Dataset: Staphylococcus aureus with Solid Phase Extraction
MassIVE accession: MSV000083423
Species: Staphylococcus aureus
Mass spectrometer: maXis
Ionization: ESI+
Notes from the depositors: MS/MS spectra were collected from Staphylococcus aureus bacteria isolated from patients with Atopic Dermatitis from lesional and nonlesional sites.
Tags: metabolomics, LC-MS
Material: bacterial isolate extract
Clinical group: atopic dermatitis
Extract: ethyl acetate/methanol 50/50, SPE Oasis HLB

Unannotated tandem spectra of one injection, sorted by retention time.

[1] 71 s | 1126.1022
205.0946 100
188.0709 34
922.0191 23
206.1006 23
565.9365 6
207.0993 6
208.1808 6
209.1386 5
747.9749 5
763.4704 5
545.9577 5
790.0001 5
339.9133 5
653.9749 4

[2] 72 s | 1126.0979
205.0970 100
188.0653 46
922.0062 28
205.0705 11
201.0776 10
249.0642 8
923.0009 7
206.1032 7
677.9458 6
330.9615 6
922.0826 6
285.1304 5
188.0094 5
512.9874 4

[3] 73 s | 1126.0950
205.0957 100
188.0712 43
922.0057 34
189.0735 27
923.0156 15
206.0990 13
188.0285 10
207.0993 7
537.1668 6
324.0441 6
789.9836 5
921.8749 5
321.9272 5
507.3341 5

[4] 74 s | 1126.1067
205.0956 100
188.0681 64
922.0054 47
206.0965 17
677.9828 13
923.0129 13
789.9736 8
146.0612 8
160.9794 8
429.9459 8
207.0572 6
660.0350 6
283.0789 5
201.0525 5

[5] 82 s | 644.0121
644.0193 100
599.3365 16
249.9632 13
247.0842 11
363.0218 10
634.7706 6
630.8506 5

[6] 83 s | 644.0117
644.0035 100
226.0839 15
279.0433 14
605.4543 10
556.4460 7

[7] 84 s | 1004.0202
943.9915 100
945.0035 30
395.8864 15
266.1374 13
737.8064 11
943.9086 10
945.9935 9
944.9341 7
496.1161 7
883.2531 6
690.8840 6
873.9781 5
951.7206 5
928.0123 4

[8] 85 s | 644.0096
644.0168 100
364.9678 17
383.1358 14
565.9711 12
504.1302 10
318.0537 10
625.8101 10
486.9615 6

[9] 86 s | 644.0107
644.0094 100
565.1971 10
450.8299 8
340.8790 7

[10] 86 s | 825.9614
825.9680 100
622.0316 20
581.9279 18
822.0089 13
263.9000 12
245.9386 9
248.9134 9
583.9179 8
352.9512 8
245.8862 8
622.9473 8
693.9490 7
299.9247 7
265.8953 7

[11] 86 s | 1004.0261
943.9886 100
945.0173 19
945.9830 11
944.0648 8
943.8994 8
529.0208 7
945.1743 6
924.0105 6
619.9387 5
697.6735 5
602.0011 5
943.8381 5
565.9609 5
594.8470 4

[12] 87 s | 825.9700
825.9733 100
245.8925 35
581.9325 19
713.9402 15
822.0125 14
164.9547 11
248.8880 11
261.9007 10
597.3599 10
621.9998 9
583.9604 9
766.3833 8
623.0219 7
531.9399 7

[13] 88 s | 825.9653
825.9694 100
245.8878 16
693.9457 13
360.9184 10
188.0722 10
695.9691 10
532.9319 9
175.9873 9
205.0887 9
358.8964 9
216.9575 8
227.9256 8
233.9091 8
567.4193 8

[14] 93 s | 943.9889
943.9918 100
543.9595 5
422.0012 4
752.6965 3
350.6847 3
581.0267 3
789.9920 2

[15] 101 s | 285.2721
95.0894 100
247.2486 100
268.1602 98
85.0995 97
155.0791 94
136.1202 84
103.0701 82
283.1016 76
149.1443 69
248.2512 53
265.0847 52
244.2382 23
201.1806 19

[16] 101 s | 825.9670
825.9755 100
693.9521 17
228.9086 10
246.9243 9
166.0279 9
470.8858 8
336.8718 7
635.8862 6
583.9359 6
339.2179 6
447.9411 6
693.9929 5
581.9207 5
447.0765 5

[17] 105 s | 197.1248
197.1273 100
154.9430 12
158.0015 10
151.8994 9
169.1382 7

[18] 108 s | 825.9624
825.9670 100
693.9399 15
357.9209 10
266.8834 8
557.9698 8
362.8967 8
577.9728 7
319.9077 6
243.8851 6
245.8960 6
240.9666 6
245.8764 6
822.0234 6
359.8872 6

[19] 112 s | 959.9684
959.9600 100
957.9737 31
548.0533 17
295.2015 17
581.6286 16
454.9435 16
550.9879 16
259.9353 15
941.4820 15
480.4665 14
228.0866 14
384.7617 13
298.8493 13
543.1740 12

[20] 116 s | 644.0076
644.0127 100
335.0859 22
484.9789 9
452.3543 8
191.9458 8
601.3384 8
385.1076 7
485.0495 6
641.2488 4

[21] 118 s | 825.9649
825.9557 100
263.9043 14
245.8935 13
507.1061 11
376.8784 11
581.9348 9
693.9385 9
358.9013 9
284.8945 8
317.0884 8
530.5366 8
229.9209 7
337.8903 7
358.8615 7

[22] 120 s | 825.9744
825.9655 100
581.9328 27
695.9286 22
288.8994 19
693.9471 19
378.9021 17
259.9468 16
470.9172 16
449.9265 15
543.9700 15
579.8816 15
823.0384 15
824.0220 14
245.8675 14

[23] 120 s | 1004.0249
943.9798 100
944.9813 42
945.9688 17
261.1247 16
283.0907 15
612.1312 15
943.8499 12
445.9632 12
284.1118 11
704.0812 10
903.1456 9
942.2178 9
261.2233 4

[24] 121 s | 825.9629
825.9689 100
693.9636 14
581.9574 12
208.9589 10
695.9363 10
283.1006 7
653.2363 7
584.8105 7
433.9326 7
245.8970 7
263.8945 7
154.9947 6
335.8917 6
427.9170 6

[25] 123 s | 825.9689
825.9692 100
245.8854 11
252.9398 10
386.9120 9
289.9573 8
563.9633 8
377.9118 8
577.3152 7
509.1258 7
447.9167 7
358.9103 6
229.9221 6
254.9296 6
263.9024 6

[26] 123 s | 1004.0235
943.9932 100
944.9846 36
265.0795 12
645.1409 10
946.0150 10
348.9736 9
625.1238 9
159.9664 9
872.9930 9
83.0182 8
764.5948 8
943.8546 8
944.9271 7
80.9472 7

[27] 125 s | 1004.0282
943.9836 100
945.0055 27
943.9111 22
345.1839 11
944.9115 10
801.0665 10
623.3378 9
485.0004 8
946.0037 8
478.7497 7
946.2943 7
266.0942 6
619.9486 6
735.9448 5

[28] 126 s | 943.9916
411.9258 100
414.4782 86
658.9489 72
615.0637 69
717.1361 69
826.5270 69
260.9844 68
463.9992 61
426.7141 55
906.1359 54
790.0098 52
931.1351 52
615.4117 51
924.0502 51

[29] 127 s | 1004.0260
943.9974 100
944.9732 20
672.4893 11
945.0391 10
482.4905 10
622.0632 9
618.6948 8
907.1288 8
589.2578 7
215.0310 6
477.0089 6
627.1531 6
909.8878 6
565.9534 5

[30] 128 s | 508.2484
508.2509 100
110.0681 17
227.1019 17
391.2220 12
473.0015 9
251.1506 8
393.1774 8
419.1981 8
438.2146 8
437.1792 7
207.0343 7
194.0621 6
338.9909 6
279.1434 6

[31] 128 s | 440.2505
440.2553 100
200.1246 24
213.0819 21
212.0897 21
266.1481 19
223.0438 18
356.1226 18
381.2500 17
397.1330 17
142.9384 16
396.2320 13
184.2249 7

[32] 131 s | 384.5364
110.0685 100
296.1595 96
266.1204 88
217.1180 88
111.0753 85
183.1490 58
237.1312 55
314.1732 55
235.1127 47
363.1791 40
248.1158 38
345.1608 35
244.1573 30
202.1043 29

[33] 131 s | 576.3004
314.1690 100
266.1270 42
235.1187 29
576.3045 28
183.1460 26
217.1097 18
460.2242 16
339.1876 16
314.1392 16
155.0936 14
248.1133 14
351.1495 14
176.0860 14
363.1742 14

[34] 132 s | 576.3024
217.1168 100
314.1620 93
235.1195 70
266.1263 48
363.1712 29
345.1699 27
312.1854 26
238.1047 25
350.1370 25
334.1751 24
539.0968 24
155.0942 23
175.1001 23
267.1368 23

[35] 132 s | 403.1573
403.1551 100
199.0507 15
167.1167 15
305.1527 14
120.9165 14
158.0972 14
287.1368 12
292.1010 11
300.2148 10
174.9623 6
363.0842 6
233.0660 6

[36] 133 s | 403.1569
403.1554 100
331.0327 13
323.1595 11
226.1613 11
217.1200 10
186.1207 8
286.8274 8
341.2398 5
268.1048 2

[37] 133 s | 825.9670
825.9681 100
693.9238 17
337.8965 15
695.9384 15
247.9023 14
581.9157 12
248.9032 11
469.9251 11
246.8837 11
470.2643 10
566.9539 10
206.9808 10
317.9461 10
245.8903 9

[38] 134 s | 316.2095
316.2102 100
259.1193 23
116.0625 22
273.1729 20
201.1194 16
228.0364 14
216.9973 14
173.1242 13
102.0918 11
205.1574 8
212.0917 4

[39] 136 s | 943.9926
943.9837 100
535.1965 9
677.9582 9
337.0036 8
581.8940 8
424.4779 7
662.1418 7
227.1105 7
652.1588 6
746.1304 6
427.1889 5
376.0682 5
527.1225 4
883.1492 4

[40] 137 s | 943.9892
943.9921 100
529.1009 8
565.9950 6
369.2169 6
862.3810 5
863.0050 5
306.1556 5
419.1605 5
579.3265 4
351.1057 4
429.1210 4
789.9531 3
793.5374 3
657.3040 3

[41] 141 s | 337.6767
244.1263 100
147.0750 26
268.1660 23
233.1343 19
244.0952 12
171.1131 12
335.1996 11
83.0195 11
213.0019 10
261.0762 10
247.1451 10
293.0505 9
262.1273 9
233.1101 8

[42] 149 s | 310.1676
104.0508 100
229.1009 17
244.1678 16
304.8632 15
105.0563 15
246.1775 14
245.1678 13
217.1323 12
127.0862 11
117.0724 11
176.1043 10
303.1747 10
226.0419 10
249.1079 10

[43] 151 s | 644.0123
644.0167 100
493.2596 23
246.1389 21
267.1247 21
199.1288 20
314.1445 19
339.1869 18
227.1044 16
560.2897 14
180.0924 14
252.0760 14
608.1779 14
212.1404 13
614.2603 13

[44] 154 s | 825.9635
825.9720 100
357.9031 20
693.9316 15
266.8800 12
245.8831 12
322.9382 12
469.9152 11
695.9197 11
822.9506 11
449.9118 10
467.0987 10
406.9592 9
306.8962 9
623.1889 8

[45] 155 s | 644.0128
644.0085 100
472.2399 82
642.3348 70
226.1197 54
199.1212 40
396.2192 32
480.9940 25
473.2386 21
511.1099 20
183.1459 20
242.1848 20
249.1404 19
256.1425 19
525.2783 18

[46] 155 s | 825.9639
825.9553 100
540.9413 34
245.8936 32
641.2961 20
581.9354 19
368.1375 18
247.8918 16
427.9050 16
247.9323 15
212.9154 14
686.3098 14
789.9781 14
333.8928 14
244.8782 14

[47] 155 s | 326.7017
185.1678 100
244.1290 61
169.1317 40
213.1561 34
214.1516 19
285.2864 15
101.0621 15
189.0148 14
303.1574 14
197.1297 12
130.0516 11
266.1816 11
226.1162 11
227.1053 10

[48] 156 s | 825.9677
825.9673 100
481.5802 12
252.9328 11
266.8775 11
287.8726 11
561.9227 10
172.0881 10
355.9203 10
469.9034 10
265.8965 10
480.9445 9
357.9034 9
451.9116 9
695.9254 9

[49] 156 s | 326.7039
244.1292 100
169.1343 35
213.1521 29
191.1388 25
310.2053 21
186.1663 20
185.1588 19
311.2195 19
226.1224 17
245.1020 15
303.2824 14
325.1636 14
245.1281 13
284.1344 11

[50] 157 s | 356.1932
356.1927 100
271.1399 15
183.0681 8
192.1022 7
244.1045 6
211.1418 6
239.1748 6
106.0413 5
271.0801 5
245.1212 5
331.1275 4
283.1259 4
277.2096 2

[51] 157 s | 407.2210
217.1198 100
286.1372 49
187.0658 27
197.1195 27
211.1368 24
213.0882 22
199.1189 22
357.9970 21
241.1197 19
204.1084 19
294.1615 18
405.2711 18
136.0511 17
142.1210 16

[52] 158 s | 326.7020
244.1300 100
185.1622 32
186.1724 25
197.1232 24
245.1262 23
84.0425 21
203.0833 20
147.0704 16
198.1342 15
87.0943 14
214.1617 14
285.2874 13
165.0724 13
188.0185 12

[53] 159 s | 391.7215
200.1290 100
147.0753 79
141.0963 47
195.1176 45
228.1374 42
308.1935 42
228.1110 39
248.1212 37
266.1791 37
130.0505 36
326.2017 27
266.1524 23
284.1911 23
368.1678 22

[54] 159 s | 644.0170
644.0150 100
173.0866 22
269.1077 18
310.0324 16
185.1691 16
178.0792 15
617.3482 15
448.2196 15
456.2183 14
630.6363 14
217.1126 13
395.1785 13
303.0838 12
597.2725 11

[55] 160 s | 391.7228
200.1398 100
147.0734 64
248.1246 38
308.1978 37
228.1297 35
182.1299 26
201.1218 25
128.0678 20
249.1292 20
204.0997 18
263.1346 18
308.1187 17
86.0986 17
183.1030 17

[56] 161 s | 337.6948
185.1642 100
244.1165 77
213.1634 73
166.1200 67
187.1749 66
295.9178 66
168.1305 65
251.1104 61
110.0723 57
185.0936 57
285.8608 52
120.0774 48
315.1454 46
148.0755 45

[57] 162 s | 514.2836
229.1529 100
139.1477 20
242.1445 20
218.1157 18
473.2018 16
512.2595 15
220.9384 13
231.1567 13
504.2357 13
251.1386 12
512.3123 12
209.0959 12
196.1002 11
328.8478 11

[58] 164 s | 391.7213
200.1403 100
228.1353 39
229.1398 35
248.1209 32
244.1129 28
126.0562 24
201.1150 23
325.0527 23
162.0893 21
197.0280 21
243.0991 21
278.1594 20
240.1322 20
312.1527 19

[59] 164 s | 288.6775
116.0693 100
110.0713 52
251.1496 32
223.1570 31
178.1292 19
189.0755 11
169.1352 10
86.1018 10
117.0786 9
174.1116 8
84.9592 8
217.1393 7
287.1531 7
202.1100 7

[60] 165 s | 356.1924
356.1944 100
271.1434 27
213.1261 6
166.0096 6
274.9635 6
98.0661 6
354.1800 5
244.1132 4
279.1363 4
164.1036 3
272.1331 2

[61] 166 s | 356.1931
356.1917 100
271.1372 19
289.0859 9
354.2003 7
184.1308 7
116.0600 6
197.1275 6
295.1205 6
315.2659 6
267.7992 4
272.1312 4
354.6797 3
281.0997 3
80.9459 2

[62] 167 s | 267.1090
267.1065 100
189.1096 9
169.9567 9
149.1241 8
168.0740 8

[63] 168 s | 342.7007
243.1304 100
213.0841 63
230.1106 58
215.1326 31
133.0568 29
86.0971 16
211.1427 16
132.0987 13
88.1034 12
197.1303 12
214.0897 11
245.1385 11
227.0348 10
244.1290 10

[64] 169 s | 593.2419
593.2409 100
216.1179 6
200.0309 6
458.0110 5
555.2875 5
307.0949 5
538.2919 5
550.0460 4
283.1219 4
509.2845 4
232.1279 4
278.1473 4
411.8389 4
417.1302 3

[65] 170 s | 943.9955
943.9926 100
695.8597 12
267.1141 11
518.2728 10
332.8316 9
489.2804 8
546.8731 7
657.9876 7
807.4498 7
942.3607 6
893.2871 6
332.1526 6
565.2565 5
270.1290 5

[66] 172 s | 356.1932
356.1919 100
269.0628 15
175.1047 11
161.0171 9
213.1161 9
271.1336 7
354.1612 5

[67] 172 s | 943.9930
943.9909 100
337.0921 12
360.1269 10
669.1208 9
186.1606 8
584.2899 7
368.1542 7
716.9748 7
915.3140 6
364.2377 5
645.9496 5
361.9925 5
540.2401 4
677.9210 4

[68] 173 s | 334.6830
201.1200 100
229.1544 59
229.1221 21
202.1194 18
302.6722 18
212.1084 16
184.0969 14
267.0825 13
116.0706 12
278.2197 12
189.1291 11
211.1412 11
230.1089 11
306.0911 10

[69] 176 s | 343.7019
229.1506 100
214.1310 21
169.1044 18
230.1605 18
116.0711 12
318.9848 9
183.1135 8
198.1080 8
187.1367 8
155.0771 8
183.1483 8
303.0490 8
186.1323 8
271.1552 7

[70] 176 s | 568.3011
230.1125 100
328.2250 40
339.2006 21
437.2004 20
226.1156 18
147.0712 16
231.1122 14
198.1223 14
415.2500 13
228.1696 12
129.1024 12
213.0936 12
169.1298 11
197.1276 11

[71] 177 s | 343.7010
229.1537 100
214.1275 26
230.1515 10
197.1046 8
169.1104 5
157.1045 4
311.1798 4
120.0788 4
186.1311 3
215.1374 3
211.1539 3
310.1897 3
172.1125 3
216.1293 3

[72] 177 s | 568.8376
230.1116 100
226.1157 13
231.1130 7
213.0850 7
468.2433 6
228.1739 4
328.2186 4
437.2060 4
339.2003 4
329.2232 3
197.1293 3
329.1823 3
198.1239 2
225.1190 2

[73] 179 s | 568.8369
230.1111 100
226.1193 14
231.1166 12
198.1204 6
213.0879 6
329.1776 6
339.2099 5
468.2454 5
242.1328 4
442.2616 4
357.2178 4
243.1291 3
228.1732 3
182.1309 3

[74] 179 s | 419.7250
230.1139 100
231.1110 31
245.1331 24
173.1337 18
102.0744 14
184.1426 13
393.1461 13
188.1434 12
183.1451 12
366.2280 11
377.1926 11
394.0892 11
222.1644 11
340.9727 11

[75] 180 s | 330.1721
118.0832 100
245.1209 72
316.1759 50
298.1528 42
227.0968 41
299.1638 35
103.0587 32
102.0558 29
170.1057 29
229.1150 28
317.1719 28
217.1303 25
120.0817 22
252.2416 22

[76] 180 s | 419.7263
230.1120 100
365.2194 52
173.1253 45
337.2211 35
241.1579 20
166.0873 20
342.1738 19
193.1354 18
281.1019 18
183.1249 17
130.0478 16
339.1244 15
230.0826 14
183.0996 14

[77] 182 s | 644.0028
428.1893 100
428.2157 78
345.1621 65
266.1217 60
170.1335 53
235.1290 52
315.1559 43
558.2981 42
575.2739 42
349.1553 41
358.1644 39
429.9205 39
252.1284 37
576.2728 35

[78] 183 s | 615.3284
173.1295 100
447.2207 59
577.3035 56
555.3013 52
437.2368 50
248.1213 42
344.1935 40
201.1194 38
252.1606 36
226.1184 35
477.2964 29
510.3047 29
579.2895 29
266.1404 28

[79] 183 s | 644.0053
644.0081 100
266.1215 53
428.2124 37
358.2311 27
274.1313 23
323.1680 23
367.2358 22
229.1510 20
346.1588 20
158.0647 18
186.0907 18
226.1117 18
377.2095 18
419.7179 18

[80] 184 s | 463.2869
118.0903 100
228.1733 52
102.0548 41
130.0660 32
226.1143 31
382.1472 28
231.1611 26
391.2090 22
217.1273 21
261.1301 21
461.2116 21
249.0800 20
215.1333 19
198.1260 18

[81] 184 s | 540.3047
215.1350 100
216.1387 59
427.2470 55
200.1365 54
228.1305 47
316.1843 43
537.2967 31
444.2655 27
167.9314 26
226.1142 21
173.1241 19
229.9262 19
178.0529 19
183.1412 19

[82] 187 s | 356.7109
229.1557 100
240.1385 58
337.1839 26
229.2271 24
153.0988 24
202.1087 23
216.1161 23
304.1796 23
245.1389 22
249.0479 20
338.1387 19
127.0940 16
182.0974 16
337.1331 16

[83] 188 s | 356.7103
229.1538 100
240.1459 26
230.1563 17
337.2000 15
217.1357 13
159.0670 13
227.1737 13
245.1561 11
241.1491 9
133.0597 8
197.0874 8
141.1026 8
229.1189 8
295.1770 8

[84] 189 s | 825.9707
825.9674 100
269.1171 12
337.8949 12
141.0536 12
469.9238 12
823.0080 12
261.9176 11
244.1231 11
390.8987 11
321.9177 10
613.1706 10
800.4420 10
563.7345 9
583.9305 9

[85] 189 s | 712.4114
229.1491 100
311.1584 91
520.7653 82
180.0755 76
257.0978 76
298.1971 76
250.1481 73
496.7035 68
196.0597 67
269.1020 66
277.1237 66
391.1727 63
361.1992 62
323.2033 59

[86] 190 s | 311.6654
116.0702 100
263.1396 51
217.1285 41
245.1274 39
117.0748 22
136.0746 20
235.1365 18
120.0756 17
98.9834 15
121.0795 12
265.1170 12
263.2420 10
262.1226 10
233.1347 9

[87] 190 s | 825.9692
217.1186 100
319.9274 96
323.1724 95
245.9331 87
229.9149 84
284.1912 82
297.9340 77
214.1157 76
251.1557 71
228.8766 65
326.1709 62
469.9413 62
263.9032 61
280.1745 61

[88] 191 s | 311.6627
116.0697 100
235.1419 50
217.1318 39
120.0781 21
263.1374 18
238.1287 15
245.1290 12
117.0751 11
136.0771 10
265.1379 10
181.0653 10
264.1419 8
247.0340 7
237.1430 7

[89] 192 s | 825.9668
825.9581 100
581.9308 36
473.1523 23
693.9492 22
625.9311 17
186.1605 16
245.8917 15
579.9412 15
250.9129 14
319.9310 14
531.9125 14
582.9498 14
263.1332 14
471.8841 13

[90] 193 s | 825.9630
825.9622 100
693.9369 18
357.9047 13
303.0674 11
755.4009 11
292.9334 11
273.0942 11
374.2034 10
467.9016 9
449.8623 9
495.2317 9
215.1406 9
245.9102 9
310.2114 9

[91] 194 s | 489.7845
326.2033 100
229.1527 47
340.1573 31
173.1264 30
201.1178 18
327.1929 13
198.0903 10
230.1609 10
226.1168 10
453.2323 9
202.1292 9
409.2167 8
340.1219 6
328.2118 6
